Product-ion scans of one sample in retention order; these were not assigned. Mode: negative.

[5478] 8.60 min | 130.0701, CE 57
83.9934 441, 85.0486 781, 130.0702 999

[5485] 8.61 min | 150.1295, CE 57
76.0372 131, 87.0642 141, 88.0706 212, 106.1035 278, 111.0532 119, 112.0595 388, 113.0657 155, 128.0546 132, 130.0699 251, 131.0543 160, 131.0764 999, 132.0604 434, 132.0827 529, 133.0664 161

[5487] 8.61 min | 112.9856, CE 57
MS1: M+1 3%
68.9958 999, 112.9855 30

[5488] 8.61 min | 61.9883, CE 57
61.9883 999

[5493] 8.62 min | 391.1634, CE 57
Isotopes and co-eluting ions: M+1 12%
60.9316 116, 99.9258 176, 122.8944 151, 131.0775 128, 150.0930 986, 178.9729 240, 192.9570 133, 218.0801 307, 222.9627 999, 239.9891 794, 323.1761 799

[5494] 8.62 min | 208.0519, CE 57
69.0065 80, 104.9215 100, 131.1671 92, 150.0929 999

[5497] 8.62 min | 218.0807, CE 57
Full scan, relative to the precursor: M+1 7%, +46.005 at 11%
109.0145 16, 112.0588 20, 130.0699 21, 131.0541 22, 131.0762 93, 132.0601 33, 132.0824 68, 150.0931 999, 150.1281 17, 206.8677 18, 218.0810 26

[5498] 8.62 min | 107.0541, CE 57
68.5026 43, 73.0154 753, 75.0310 999, 75.4874 55, 81.1581 45, 85.8204 55, 107.0540 475

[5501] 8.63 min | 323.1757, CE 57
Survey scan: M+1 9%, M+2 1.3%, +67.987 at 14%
88.0705 14, 106.1031 18, 112.0597 31, 113.0656 16, 128.0546 19, 130.0700 31, 131.0762 94, 132.0606 29, 132.0827 48, 133.0667 20, 150.0636 17, 150.0932 999, 150.1321 13, 323.1757 221

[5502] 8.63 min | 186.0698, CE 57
86.0619 319, 97.9311 969, 99.9257 999, 113.9266 518, 114.9332 400, 150.0932 446, 163.0269 404

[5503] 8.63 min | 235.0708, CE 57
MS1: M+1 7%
61.9882 999, 70.0631 32, 119.1317 35, 150.0931 190, 235.0704 111

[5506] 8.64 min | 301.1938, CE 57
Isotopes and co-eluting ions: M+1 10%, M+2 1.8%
52.6233 80, 53.0999 88, 59.5471 86, 104.7095 80, 116.7759 86, 144.7920 81, 150.0931 999, 156.4861 89

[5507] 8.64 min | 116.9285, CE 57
73.0294 23, 99.9258 767, 116.9285 999

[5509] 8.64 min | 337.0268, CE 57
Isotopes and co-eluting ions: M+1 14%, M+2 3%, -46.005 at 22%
99.9258 999, 104.9199 105, 115.9203 205, 218.0049 272, 230.0048 367, 245.9985 272, 248.0135 100, 260.2406 84, 273.9952 971, 281.7988 75, 286.9112 98, 291.0237 99

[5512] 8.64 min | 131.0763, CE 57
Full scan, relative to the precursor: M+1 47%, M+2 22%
50.7561 330, 55.6876 397, 62.6466 383, 86.8299 333, 131.0762 999

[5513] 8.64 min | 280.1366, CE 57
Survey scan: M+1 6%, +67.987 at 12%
73.0153 101, 75.0312 105, 107.0541 648, 112.0593 32, 126.0411 23, 130.0700 32, 131.0762 87, 132.0601 48, 132.0824 55, 150.0932 999, 213.9983 19, 280.1366 358

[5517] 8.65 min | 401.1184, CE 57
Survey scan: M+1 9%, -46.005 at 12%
82.0684 317, 144.8944 338, 189.0014 836, 190.0082 798, 250.0174 390, 321.0599 999, 338.0890 708, 355.1141 813

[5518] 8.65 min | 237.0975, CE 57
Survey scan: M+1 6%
51.9928 13, 73.0153 107, 75.0311 131, 107.0541 999, 107.0765 16, 127.0079 14, 185.8502 14, 237.0973 185

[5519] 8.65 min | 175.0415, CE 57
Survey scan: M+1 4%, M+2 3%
50.6832 15, 69.2831 17, 73.0152 123, 75.0310 141, 78.7980 18, 80.4931 15, 82.5373 18, 85.6241 20, 107.0542 999, 118.4432 20

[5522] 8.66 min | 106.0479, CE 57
72.0092 621, 73.0153 704, 74.0247 999, 75.0310 975, 106.0480 388

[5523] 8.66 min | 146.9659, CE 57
61.9883 999, 68.9960 55, 87.9257 77, 98.8768 52, 102.9486 75, 123.9471 67, 135.9336 54

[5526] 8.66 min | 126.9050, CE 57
89.7216 16, 126.9050 999

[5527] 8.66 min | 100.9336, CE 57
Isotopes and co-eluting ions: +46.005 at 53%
59.6162 669, 66.7960 630, 100.9337 999

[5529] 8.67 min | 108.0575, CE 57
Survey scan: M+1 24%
73.0151 352, 74.0187 520, 75.0308 542, 76.0342 999, 108.0571 743

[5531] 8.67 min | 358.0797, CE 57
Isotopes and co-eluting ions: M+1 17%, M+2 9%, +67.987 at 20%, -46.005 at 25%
162.9887 560, 189.0005 212, 190.0071 452, 206.9798 199, 295.0470 697, 312.0737 999

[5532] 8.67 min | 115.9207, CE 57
52.9620 126, 56.0553 118, 88.0123 139, 88.0403 147, 99.9258 999, 115.9207 756

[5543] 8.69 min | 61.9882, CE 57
61.9883 999

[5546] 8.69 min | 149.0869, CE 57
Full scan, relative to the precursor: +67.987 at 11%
88.5512 708, 93.1917 758, 111.2725 606, 131.0531 847, 131.0759 999

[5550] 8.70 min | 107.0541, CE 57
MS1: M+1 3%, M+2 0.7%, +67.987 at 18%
51.0456 19, 73.0154 638, 75.0310 999, 107.0542 469

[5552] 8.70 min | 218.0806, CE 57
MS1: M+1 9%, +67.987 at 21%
65.3337 48, 70.3953 47, 80.8501 65, 91.4616 56, 150.0932 999, 162.1955 49, 167.1939 61

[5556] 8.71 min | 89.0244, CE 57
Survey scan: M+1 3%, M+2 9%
50.1204 38, 89.0244 999

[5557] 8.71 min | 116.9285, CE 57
67.8612 11, 73.0294 32, 94.7959 12, 99.9258 704, 116.9285 999

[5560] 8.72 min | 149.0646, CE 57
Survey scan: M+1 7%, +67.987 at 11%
50.0663 88, 105.0749 999, 130.0476 155, 131.0540 121, 149.0647 299

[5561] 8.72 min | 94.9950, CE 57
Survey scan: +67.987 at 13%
59.0786 148, 76.9700 422, 94.9951 999

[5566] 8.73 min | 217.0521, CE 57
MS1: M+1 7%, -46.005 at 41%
58.9972 55, 83.9146 59, 105.0750 446, 130.0474 82, 131.0542 195, 149.0645 999, 171.0466 497, 178.9022 60, 200.1739 61, 207.8191 61

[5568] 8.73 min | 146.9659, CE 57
56.8995 104, 61.9882 999, 87.9255 219, 102.9488 317

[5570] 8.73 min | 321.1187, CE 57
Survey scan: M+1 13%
102.0529 24, 105.0749 318, 129.0416 17, 130.0478 114, 131.0541 98, 149.0646 999, 171.0466 309, 321.1175 162

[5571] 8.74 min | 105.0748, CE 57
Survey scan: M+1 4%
66.6991 134, 70.1076 140, 105.0750 999

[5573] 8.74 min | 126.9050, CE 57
77.3718 14, 83.8143 14, 84.4968 19, 84.6814 13, 86.2660 15, 109.3812 15, 110.6633 16, 111.3717 14, 126.9049 999

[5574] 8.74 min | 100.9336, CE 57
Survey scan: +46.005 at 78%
51.6504 602, 77.4809 730, 80.7172 681, 100.9337 999

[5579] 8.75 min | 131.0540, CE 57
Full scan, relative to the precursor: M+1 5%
54.2292 46, 108.7243 53, 131.0542 999

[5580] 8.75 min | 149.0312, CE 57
105.0748 999, 105.0962 23, 129.0412 48, 130.0478 214, 131.0540 183

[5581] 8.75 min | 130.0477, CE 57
99.9258 66, 104.9126 66, 130.0477 999

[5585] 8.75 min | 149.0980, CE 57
105.0748 999, 129.0418 48, 130.0478 198, 131.0541 170

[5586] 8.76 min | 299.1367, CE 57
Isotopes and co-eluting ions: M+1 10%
56.6911 513, 57.2782 614, 58.9846 525, 65.5320 579, 113.7004 612, 149.0644 999, 222.2678 602, 284.4461 704

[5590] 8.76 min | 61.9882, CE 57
61.9882 999

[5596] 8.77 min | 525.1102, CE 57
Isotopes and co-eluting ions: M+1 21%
58.0474 141, 202.9845 202, 375.0380 999, 476.5067 175

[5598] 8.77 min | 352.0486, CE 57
103.9204 493, 105.0747 150, 186.9881 131, 201.9870 165, 202.0082 138, 218.2102 221, 218.2312 120, 220.0213 142, 264.0094 386, 290.0487 247, 308.0588 133, 316.0316 413, 334.0413 538, 352.0522 999

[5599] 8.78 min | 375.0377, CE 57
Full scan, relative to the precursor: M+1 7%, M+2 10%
84.0423 56, 85.0486 84, 100.0372 156, 103.9203 85, 158.9937 74, 171.9667 61, 174.9892 83, 186.9886 265, 187.9938 53, 202.9844 382, 220.9944 93, 339.0162 175, 357.0289 333, 375.0382 999

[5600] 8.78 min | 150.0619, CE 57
105.0748 296, 106.0782 999, 106.1006 16, 107.0793 16, 107.0873 114, 130.0449 55, 131.0516 303, 132.0580 295, 133.0674 19

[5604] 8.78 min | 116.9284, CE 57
73.0295 23, 87.9245 13, 99.9258 682, 116.9285 999

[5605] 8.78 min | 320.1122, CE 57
83.9934 120, 104.0684 330, 105.0747 218, 129.0413 128, 130.0476 209, 131.0524 106, 137.0309 116, 148.0583 803, 149.0645 999, 170.0404 237, 171.0469 238, 223.2821 108, 246.0335 115, 320.1118 236

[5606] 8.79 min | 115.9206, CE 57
60.7908 129, 63.3788 123, 89.2404 120, 99.9257 999, 103.5245 130, 115.9205 921

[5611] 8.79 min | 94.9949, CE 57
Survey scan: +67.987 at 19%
91.5688 204, 94.9952 999

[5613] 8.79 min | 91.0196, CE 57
69.7154 999

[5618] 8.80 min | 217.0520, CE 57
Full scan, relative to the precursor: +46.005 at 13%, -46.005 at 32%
54.9425 74, 78.9352 68, 105.0748 566, 130.0477 109, 131.0543 165, 149.0646 999, 171.0467 517, 199.8506 89

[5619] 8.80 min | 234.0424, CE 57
61.9882 609, 83.9581 48, 99.9257 162, 101.9240 190, 105.0751 279, 117.9189 154, 130.0476 76, 131.0544 106, 149.0645 999, 177.9436 60, 189.9418 211, 234.0425 138

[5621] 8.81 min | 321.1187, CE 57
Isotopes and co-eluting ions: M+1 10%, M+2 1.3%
102.0528 26, 105.0749 336, 129.0414 15, 130.0477 133, 131.0542 128, 148.0573 11, 149.0317 11, 149.0646 999, 149.1030 14, 171.0466 280, 321.1183 138

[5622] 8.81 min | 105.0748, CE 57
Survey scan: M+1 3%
54.3911 79, 90.7520 79, 105.0749 999

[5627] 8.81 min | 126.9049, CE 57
54.6494 18, 54.8532 15, 67.2817 18, 68.2095 14, 96.8531 15, 126.9049 999

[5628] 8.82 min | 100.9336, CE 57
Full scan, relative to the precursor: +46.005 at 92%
93.5833 652, 100.9338 999

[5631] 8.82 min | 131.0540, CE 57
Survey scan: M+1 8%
55.4028 167, 70.6390 136, 131.0539 999

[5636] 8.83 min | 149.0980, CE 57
105.0542 16, 105.0748 999, 129.0415 30, 130.0479 224, 131.0541 182

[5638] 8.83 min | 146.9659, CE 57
61.9882 999, 87.9253 274, 101.8585 80, 102.9488 304, 104.0401 75, 123.9463 158

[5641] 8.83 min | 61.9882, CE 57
61.9883 999

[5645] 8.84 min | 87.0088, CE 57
87.0084 999

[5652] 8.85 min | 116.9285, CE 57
61.0655 9, 73.0296 31, 75.0105 10, 99.9258 740, 116.9285 999

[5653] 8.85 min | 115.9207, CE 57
57.0196 104, 58.4816 122, 66.3043 113, 68.3839 117, 85.2606 134, 97.8266 123, 99.9258 999, 113.2843 110, 115.9203 680

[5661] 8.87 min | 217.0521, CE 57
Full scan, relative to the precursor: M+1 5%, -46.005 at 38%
105.0748 365, 124.8904 97, 130.0478 116, 131.0533 159, 149.0648 999, 171.0467 639, 188.8948 105, 199.8500 87

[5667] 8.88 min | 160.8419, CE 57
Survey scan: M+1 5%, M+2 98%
99.9256 64, 114.1475 44, 116.9286 239, 149.9430 46, 160.8421 999

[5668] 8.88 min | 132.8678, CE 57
63.3128 51, 75.8024 81, 91.3208 61, 132.8680 999

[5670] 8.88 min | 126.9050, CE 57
71.8936 18, 126.9049 999

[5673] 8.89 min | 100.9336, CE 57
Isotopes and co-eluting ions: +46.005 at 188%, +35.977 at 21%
50.8799 720, 79.2438 907, 98.4991 999, 100.9334 944

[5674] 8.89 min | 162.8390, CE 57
88.8928 56, 92.9955 107, 97.0099 53, 100.0022 50, 118.9922 122, 119.0505 57, 162.8391 999

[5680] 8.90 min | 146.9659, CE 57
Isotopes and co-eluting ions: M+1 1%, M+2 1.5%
61.9882 999, 68.9954 22, 87.9253 106, 90.9334 23, 95.9113 29, 102.9488 131, 119.9271 26, 123.9464 42

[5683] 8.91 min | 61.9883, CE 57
61.9882 999

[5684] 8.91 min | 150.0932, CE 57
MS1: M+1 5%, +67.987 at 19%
93.1270 289, 105.0744 359, 106.0780 847, 131.0519 241, 131.0763 475, 131.1712 218, 132.0592 361, 135.0042 259, 150.0931 999

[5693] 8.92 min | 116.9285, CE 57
73.0294 38, 83.9903 12, 99.9258 678, 116.9285 999

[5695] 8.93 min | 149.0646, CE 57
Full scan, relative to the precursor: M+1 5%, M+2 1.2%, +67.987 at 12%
105.0748 999, 130.0477 181, 131.0541 152, 149.0648 241

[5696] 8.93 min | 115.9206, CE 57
55.7444 134, 62.6834 128, 67.5294 124, 99.9259 999, 115.9204 977

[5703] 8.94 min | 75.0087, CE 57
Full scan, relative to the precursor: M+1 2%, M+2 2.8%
56.2047 57, 72.9930 79, 75.0087 999

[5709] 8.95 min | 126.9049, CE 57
97.0161 17, 104.9243 16, 126.9049 999

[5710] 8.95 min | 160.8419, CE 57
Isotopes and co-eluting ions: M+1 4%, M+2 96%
78.0826 47, 116.9283 251, 151.0729 43, 160.8421 999

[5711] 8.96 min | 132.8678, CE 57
59.0280 52, 59.4576 54, 66.4189 54, 66.9314 48, 78.5845 53, 117.5910 61, 124.2862 55, 132.8678 999

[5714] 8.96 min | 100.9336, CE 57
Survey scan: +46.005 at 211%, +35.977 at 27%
50.7860 869, 75.8105 999, 76.5012 947, 89.0629 975

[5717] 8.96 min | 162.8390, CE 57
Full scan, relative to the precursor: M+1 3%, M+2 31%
83.9971 41, 92.9955 51, 118.9926 160, 153.1118 44, 162.8390 999

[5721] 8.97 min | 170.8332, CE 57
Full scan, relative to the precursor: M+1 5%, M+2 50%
102.0526 123, 124.8913 118, 126.8812 999, 170.8333 897

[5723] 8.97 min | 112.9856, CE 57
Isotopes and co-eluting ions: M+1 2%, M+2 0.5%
68.9958 999, 112.9859 34

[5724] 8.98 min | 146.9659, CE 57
61.9882 999, 87.9253 132, 102.9488 156, 106.8783 27, 123.9461 37

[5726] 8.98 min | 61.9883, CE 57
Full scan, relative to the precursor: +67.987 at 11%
61.9883 999

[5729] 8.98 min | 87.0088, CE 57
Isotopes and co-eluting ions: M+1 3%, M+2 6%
74.3558 608, 87.0088 999

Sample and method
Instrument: Thermo Q Exactive HF hybrid Orbitrap
Sample: run type: blank
Project: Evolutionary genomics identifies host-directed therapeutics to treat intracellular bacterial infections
